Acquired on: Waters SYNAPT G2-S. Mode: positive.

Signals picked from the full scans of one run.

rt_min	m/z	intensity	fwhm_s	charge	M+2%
3.22	299.159	1.7e3	10	-	-
3.22	177.164	1.0e3	26	-	-
3.22	190.123	9.2e2	9	-	-
3.22	256.154	9.0e2	17	-	-
3.22	152.107	6.7e2	25	-	-
3.22	191.107	6.3e2	29	-	-
3.22	313.069	5.8e2	7	-	-
3.22	489.100	5.6e2	7	-	-
3.22	193.101	5.3e2	16	-	-
3.22	216.123	4.9e2	16	-	-
3.22	158.096	4.7e2	11	-	-
3.22	257.113	4.3e2	16	-	-
3.22	222.076	3.8e2	10	-	-
3.23	209.129	5.9e2	14	-	-
3.23	317.152	4.6e2	15	-	-
3.23	153.055	4.1e2	16	-	-
3.23	163.112	4.1e2	16	-	-
3.26	306.964	1.8e3	44	-	-
3.26	165.127	1.1e3	10	-	-
3.26	290.990	9.3e2	40	-	-
3.26	179.118	6.4e2	13	-	-
3.26	187.123	6.3e2	9	-	-
3.26	285.122	6.0e2	19	-	-
3.26	315.136	5.2e2	12	-	-
3.26	233.129	3.8e2	9	-	-
3.28	152.057	1.0e3	21	-	-
3.28	259.096	8.3e2	9	-	-
3.28	207.113	8.0e2	14	-	-
3.28	130.050	7.0e2	34	-	-
3.28	176.126	6.0e2	9	-	-
3.28	261.126	5.4e2	3	-	-
3.28	548.027	5.2e2	10	-	-
3.28	193.097	5.1e2	17	-	-
3.28	238.143	5.0e2	12	-	-
3.28	285.144	4.9e2	13	-	-
3.28	423.197	4.8e2	18	-	-
3.28	415.037	4.0e2	7	-	-
3.30	175.148	9.9e2	17	-	-
3.30	176.106	4.8e2	19	-	-
3.30	136.041	3.8e2	28	-	-
3.30	615.399	3.8e2	14	-	-
3.31	808.169	4.2e2	7	-	-
3.31	284.982	4.1e2	14	-	-
3.31	123.091	3.9e2	19	-	-
3.33	828.097	4.9e2	12	-	-
3.33	154.072	4.8e2	26	-	-
3.33	545.126	4.2e2	19	-	-
3.33	445.112	4.2e2	7	-	-
3.36	281.080	1.6e3	32	-	-
3.36	153.041	4.8e2	25	-	-
3.38	182.067	1.5e3	20	-	-
3.38	527.098	1.3e3	33	-	-
3.38	790.143	9.8e2	15	-	-
3.38	463.253	8.5e2	8	-	-
3.38	190.049	6.3e2	8	-	-
3.38	329.152	5.3e2	32	-	-
3.40	322.938	1.5e3	45	-	-
3.40	173.165	6.0e2	9	-	-
3.40	611.187	5.4e2	14	-	-
3.40	568.948	5.1e2	12	-	-
3.40	130.051	5.1e2	11	-	-
3.40	301.210	4.4e2	6	-	-
3.42	264.053	1.6e3	33	-	-
3.42	503.115	6.2e2	20	-	-
3.42	266.161	4.5e2	11	-	-
3.42	187.007	4.2e2	14	-	-
3.43	267.140	5.3e2	13	-	-
3.45	273.075	6.8e2	11	-	-
3.45	244.117	6.8e2	24	-	-
3.45	266.153	4.3e2	16	-	-
3.45	688.197	4.3e2	22	-	-
3.45	296.158	4.1e2	7	-	-
3.45	310.212	4.0e2	36	-	-
3.47	146.117	1.8e3	9	-	-
3.47	236.055	3.9e2	24	-	-
3.48	519.111	9.3e2	8	1	-
3.48	828.103	5.1e2	16	-	-
3.48	177.103	4.6e2	10	-	-
3.48	343.148	4.5e2	29	-	-
3.48	145.134	3.9e2	5	-	-
3.50	237.148	1.7e3	9	1	-
3.50	190.051	8.6e2	31	-	-
3.50	154.122	5.7e2	11	-	-
3.50	225.124	4.7e2	13	-	-
3.50	505.100	4.6e2	6	-	-
3.53	269.149	6.6e2	16	-	-
3.53	762.217	6.3e2	23	-	-
3.53	194.103	6.3e2	10	-	-
3.55	268.117	1.1e3	16	-	-
3.55	835.241	7.6e2	9	-	-
3.55	167.118	5.5e2	23	-	-
3.55	297.143	4.9e2	7	-	-
3.55	416.264	4.6e2	10	-	-
3.55	548.023	4.5e2	16	-	-
3.55	171.042	3.9e2	24	-	-
3.56	196.097	5.9e2	21	-	-
3.56	305.161	4.2e2	14	-	-
3.58	125.107	6.7e2	21	-	-
3.58	761.230	4.0e2	15	-	-
3.58	136.075	3.8e2	7	-	-
3.60	503.117	4.7e2	22	-	-
3.60	388.395	4.2e2	15	-	-
3.62	486.501	1.5e3	36	-	-
3.62	273.047	4.5e2	12	-	-
3.63	179.118	8.5e2	16	-	-
3.63	199.063	7.5e2	13	-	-
3.63	687.204	6.7e2	6	-	-
3.63	165.066	5.0e2	12	-	-
3.63	290.148	4.8e2	14	-	-
3.65	174.148	1.1e3	19	-	-
3.65	448.093	1.1e3	7	1	-
3.65	190.054	6.4e2	7	-	-
3.65	223.131	4.0e2	14	-	-
3.67	269.008	1.8e3	36	-	-
3.67	244.100	4.5e2	15	-	-
3.67	266.148	4.2e2	18	-	-
3.67	219.138	4.1e2	5	-	-
3.68	284.974	1.3e3	7	-	-
3.68	229.154	7.5e2	27	-	-
3.68	146.106	4.3e2	8	-	-
3.70	761.218	1.1e3	14	-	-
3.70	505.095	8.0e2	16	-	-
3.70	162.055	6.3e2	9	-	-
3.70	285.122	5.1e2	16	-	-
3.70	167.070	4.8e2	17	-	-
3.70	253.154	4.7e2	28	-	-
3.70	245.075	4.2e2	11	-	-
3.72	544.124	1.5e3	34	-	-
3.72	256.103	1.1e3	13	1	-
3.72	140.107	8.3e2	27	-	-
3.72	158.081	5.6e2	16	-	-
3.72	447.142	4.2e2	11	-	-
3.72	565.053	4.1e2	22	-	-
3.72	151.039	3.9e2	34	-	-
3.75	181.085	1.6e3	8	1	-
3.75	144.081	1.2e3	11	-	-
3.75	135.080	7.7e2	9	-	-
3.75	154.061	7.2e2	6	-	-
3.75	179.045	5.0e2	9	-	-
3.77	237.148	1.1e3	9	1	-
3.77	267.059	7.7e2	17	-	-
3.77	191.045	6.5e2	15	-	-
3.77	217.097	5.0e2	15	-	-
3.77	198.074	5.0e2	6	-	-
3.80	341.180	4.2e2	9	-	-
3.80	493.278	3.8e2	15	-	-
3.82	209.056	1.5e3	12	-	-
3.82	177.164	9.2e2	9	-	-
3.82	155.045	6.5e2	16	-	-
3.82	114.091	4.8e2	10	-	-
3.83	319.135	5.4e2	8	-	-
3.83	335.109	4.6e2	8	-	-
3.83	411.194	4.0e2	9	-	-
3.85	178.050	1.0e3	13	1	-
3.85	154.086	9.7e2	12	-	-
3.85	201.066	8.0e2	20	-	-
3.85	379.135	6.3e2	7	-	-
3.85	137.060	5.8e2	8	-	-
3.85	138.103	5.1e2	10	-	-
3.87	188.034	1.5e3	18	1	-
3.87	388.393	4.2e2	22	1	-
3.88	160.123	1.8e3	25	-	-
3.88	299.054	7.7e2	14	-	-
3.88	112.112	6.1e2	29	-	-
3.88	158.060	4.2e2	13	-	-
3.90	160.039	1.6e3	22	1	-
3.90	203.081	8.9e2	10	-	-
3.90	221.091	6.5e2	11	-	-
3.90	463.992	6.3e2	8	-	-
3.90	132.044	6.3e2	20	-	-
3.90	175.086	5.9e2	9	-	-
3.90	133.104	5.8e2	12	-	-
3.90	244.061	4.0e2	9	-	-
3.92	188.070	1.7e3	8	1	-
3.92	130.065	9.8e2	8	-	-
3.92	245.092	9.5e2	7	-	-
3.92	232.154	9.1e2	11	-	-
3.92	137.071	6.3e2	15	-	-
3.92	346.221	4.2e2	16	-	-
3.94	184.056	1.1e3	14	-	-
3.94	503.116	1.0e3	6	-	-
3.94	157.076	9.5e2	8	-	-
3.94	263.102	8.7e2	10	1	-
3.94	144.340	6.1e2	9	-	-
3.94	144.420	4.5e2	22	-	-
3.95	382.149	9.5e2	8	-	-
3.95	146.060	9.4e2	8	-	-
3.97	102.055	1.0e3	22	-	-
3.97	834.244	5.3e2	10	-	-
3.99	242.069	7.6e2	12	-	-
3.99	275.109	4.6e2	8	-	-
3.99	144.182	4.5e2	12	-	-
4.00	144.394	6.1e2	5	-	-
4.00	198.076	4.8e2	11	-	-
4.00	332.133	4.7e2	20	-	-
4.02	469.052	1.0e3	9	-	-
4.02	156.042	9.3e2	7	-	-
4.02	309.178	9.2e2	10	-	-
4.02	453.078	9.2e2	7	-	-
4.02	144.119	8.8e2	12	-	-
4.02	244.079	7.6e2	14	-	-
4.02	144.385	5.7e2	8	-	-
4.02	144.301	5.5e2	7	-	-
4.02	186.075	5.4e2	25	-	-
4.02	144.372	5.4e2	16	-	-
4.02	144.288	4.7e2	14	-	-
4.04	256.048	1.2e3	12	-	-
4.04	261.180	1.1e3	10	1	-
4.04	227.070	7.0e2	9	-	-
4.04	144.364	6.9e2	11	-	-
4.04	238.092	5.5e2	13	-	-
4.04	144.408	5.3e2	14	-	-
4.04	144.414	4.3e2	20	-	-
4.04	144.134	4.2e2	12	-	-
4.04	237.053	4.2e2	10	-	-
4.04	283.162	3.9e2	9	-	-
4.07	152.057	1.5e3	10	-	-
4.07	267.136	9.1e2	10	1	-
4.07	199.075	8.1e2	9	-	-
4.07	158.129	6.0e2	8	-	-
4.08	134.060	1.3e3	9	-	-
4.08	505.096	9.6e2	12	-	-
4.08	137.060	7.9e2	11	-	-
4.08	144.065	7.8e2	19	-	-
4.08	760.220	7.4e2	10	-	-
4.08	144.044	6.3e2	12	-	-
4.08	162.022	6.3e2	12	-	-
4.08	545.113	5.7e2	7	-	-
4.08	265.119	5.4e2	12	-	-
4.08	128.071	5.1e2	10	-	-
4.08	144.428	5.0e2	9	-	-
4.08	174.091	4.4e2	6	-	-
4.08	215.138	4.2e2	11	-	-
4.08	144.295	3.8e2	20	-	-
4.10	254.149	8.5e2	7	-	-
4.10	242.100	8.2e2	9	-	-
4.10	144.382	7.8e2	9	-	-
4.10	380.133	5.2e2	7	-	-
4.10	136.039	4.6e2	15	-	-
4.10	158.060	4.4e2	9	-	-
4.10	144.314	3.9e2	14	-	-
4.12	527.048	9.7e2	9	-	-
4.12	242.011	9.1e2	8	-	-
4.12	129.054	8.0e2	8	-	-
4.12	133.101	8.0e2	9	-	-
4.12	304.048	7.3e2	7	-	-
4.12	208.060	6.4e2	10	-	-
4.12	128.070	6.2e2	16	-	-
4.12	210.112	5.9e2	15	-	-
4.12	291.136	5.5e2	9	-	-
4.12	144.357	5.0e2	11	-	-
4.12	194.067	4.9e2	12	-	-
4.12	184.060	4.7e2	17	-	-
4.12	144.319	4.5e2	13	-	-
4.12	152.033	4.4e2	11	-	-
4.12	183.043	4.3e2	8	-	-
4.12	181.086	4.3e2	7	-	-
4.12	144.333	4.3e2	12	-	-
4.12	285.100	4.0e2	11	-	-
4.12	168.067	3.9e2	8	-	-
4.14	165.054	1.6e3	12	1	-
4.14	172.096	1.3e3	10	1	41
4.14	126.091	1.1e3	11	-	-
4.14	149.060	1.1e3	8	-	-
4.14	135.055	1.0e3	9	-	-
4.14	132.066	8.7e2	14	-	-
4.14	511.050	7.5e2	7	-	-
4.14	130.049	7.5e2	9	-	-
4.14	231.133	7.2e2	6	-	-
4.14	149.096	7.1e2	12	-	-
4.14	331.060	6.3e2	10	-	-
4.14	130.086	6.1e2	10	-	-
4.14	175.147	5.7e2	12	-	-
4.14	147.043	5.6e2	10	-	-
4.14	121.028	5.2e2	9	-	-
4.14	501.188	4.8e2	7	-	-
4.14	239.100	4.7e2	10	-	-
4.14	173.132	4.6e2	11	-	-
4.14	141.054	4.0e2	9	-	-
4.14	286.141	3.8e2	5	-	-
4.15	181.133	9.3e2	10	-	-
4.15	269.149	8.2e2	9	-	-
4.15	199.108	6.9e2	8	-	-
4.15	272.063	6.7e2	9	-	-
4.15	243.134	6.6e2	9	-	-
4.15	189.124	6.4e2	10	-	-
4.15	261.144	5.7e2	8	-	-
4.15	133.032	5.5e2	8	-	-
4.15	207.137	5.3e2	11	-	-
4.15	144.388	4.9e2	7	-	-
4.15	136.061	4.3e2	9	-	-
4.15	307.032	4.3e2	8	-	-
4.15	169.062	4.1e2	12	-	-
4.15	116.034	4.0e2	7	-	-
4.17	310.128	1.0e3	6	1	-
4.17	511.054	8.3e2	8	-	-
4.17	138.022	8.1e2	8	-	-
4.17	240.158	7.2e2	9	-	-
4.17	156.032	6.6e2	9	-	-
4.17	154.050	6.3e2	13	-	-
4.17	281.047	6.2e2	9	-	-
4.17	414.006	5.9e2	9	-	-
4.17	202.053	5.9e2	11	-	-
4.17	156.102	5.4e2	10	-	-
4.17	175.109	5.2e2	9	-	-
4.17	789.049	5.1e2	9	-	-
4.17	259.166	4.6e2	8	-	-
4.17	406.060	4.4e2	6	-	-
4.17	159.149	3.9e2	6	-	-
4.17	781.108	3.8e2	5	-	-
4.19	240.108	1.4e3	16	-	-
4.19	148.097	1.2e3	10	-	-
4.19	350.122	1.1e3	9	-	-
4.19	217.118	1.0e3	9	-	-
4.19	123.044	1.0e3	8	-	-
4.19	125.071	9.6e2	9	-	-
4.19	378.084	9.2e2	9	-	-
4.19	283.138	9.1e2	8	-	-
4.19	228.097	8.5e2	10	-	-
4.19	153.138	8.1e2	8	-	-
4.19	221.125	6.3e2	9	-	-
4.19	531.074	5.5e2	5	-	-
4.19	168.065	5.1e2	12	-	-
4.19	122.060	5.1e2	12	-	-
4.19	163.111	5.0e2	9	-	-
4.19	463.085	4.9e2	4	-	-
4.19	157.097	4.7e2	8	-	-
4.19	224.091	4.6e2	11	-	-
4.19	156.065	4.5e2	9	-	-
4.19	333.149	4.5e2	11	-	-
4.19	222.098	4.5e2	13	-	-
4.19	515.533	4.1e2	15	-	-
4.20	209.128	1.7e3	8	-	-
4.20	626.577	1.2e3	5	1	-
4.20	206.102	1.2e3	10	-	-
4.20	163.039	1.1e3	10	-	-
4.20	207.112	9.0e2	6	-	-
4.20	179.118	8.3e2	5	-	-
4.20	158.081	8.1e2	8	-	-
4.20	563.571	7.3e2	6	1	-
4.20	188.092	7.2e2	9	-	-
4.20	187.123	6.2e2	6	-	-
4.20	450.138	6.1e2	8	-	-
4.20	823.111	5.9e2	5	-	-
4.20	245.149	5.7e2	11	-	-
4.20	137.071	5.7e2	4	-	-
4.20	698.098	4.9e2	5	-	-
4.20	630.070	4.9e2	7	-	-
4.20	213.123	4.8e2	11	-	-
4.20	138.091	4.8e2	12	-	-
4.20	152.035	4.7e2	11	-	-
4.20	227.102	4.4e2	8	-	-
4.20	290.122	4.3e2	6	-	-
4.20	244.117	4.0e2	8	-	-
4.20	699.578	3.9e2	5	-	-
4.22	477.101	1.6e3	7	1	-
4.22	254.102	1.4e3	6	-	-
4.22	759.606	1.2e3	5	2	-
4.22	301.070	1.2e3	8	-	-
4.22	151.087	1.2e3	4	-	-
4.22	611.181	1.0e3	13	1	29
4.22	243.113	9.4e2	8	-	-
4.22	768.119	7.6e2	5	2	-
4.22	124.075	6.7e2	10	-	-
4.22	523.045	6.6e2	10	-	-
4.22	166.097	6.6e2	7	-	-
4.22	822.114	6.4e2	5	-	-
4.22	200.091	6.4e2	8	-	-
4.22	197.128	6.0e2	7	-	-
4.22	343.160	5.8e2	8	-	-
4.22	435.125	5.2e2	8	-	-
4.22	170.081	5.0e2	7	-	-
4.22	107.049	4.7e2	16	-	-
4.22	762.083	4.6e2	6	-	-
4.22	229.086	4.4e2	7	-	-
4.22	129.102	4.3e2	9	-	-
4.22	136.076	4.1e2	15	-	-
4.22	192.102	4.0e2	4	-	-
4.22	185.129	3.8e2	7	-	-
4.24	610.181	1.4e3	13	-	-
4.24	273.075	1.1e3	7	-	-
4.24	121.039	8.8e2	5	-	-
4.24	215.117	8.7e2	6	-	-
4.24	134.096	7.9e2	28	-	-
4.24	178.087	7.4e2	5	-	-
4.24	229.154	6.8e2	5	-	-
4.24	398.032	6.7e2	11	-	-
4.24	417.103	5.8e2	8	-	-
4.24	227.146	5.7e2	4	-	-
4.24	824.591	5.0e2	5	-	-
4.24	109.101	4.4e2	18	-	-
4.24	268.164	4.3e2	13	-	-
4.24	170.094	4.1e2	4	-	-
4.24	273.143	4.1e2	6	-	-
4.24	285.153	3.9e2	9	-	-
4.26	164.070	1.7e3	8	-	-
4.26	150.056	1.6e3	10	-	-
4.26	241.070	1.2e3	5	-	-
4.26	326.086	1.1e3	8	1	-
4.26	435.129	8.0e2	9	-	-
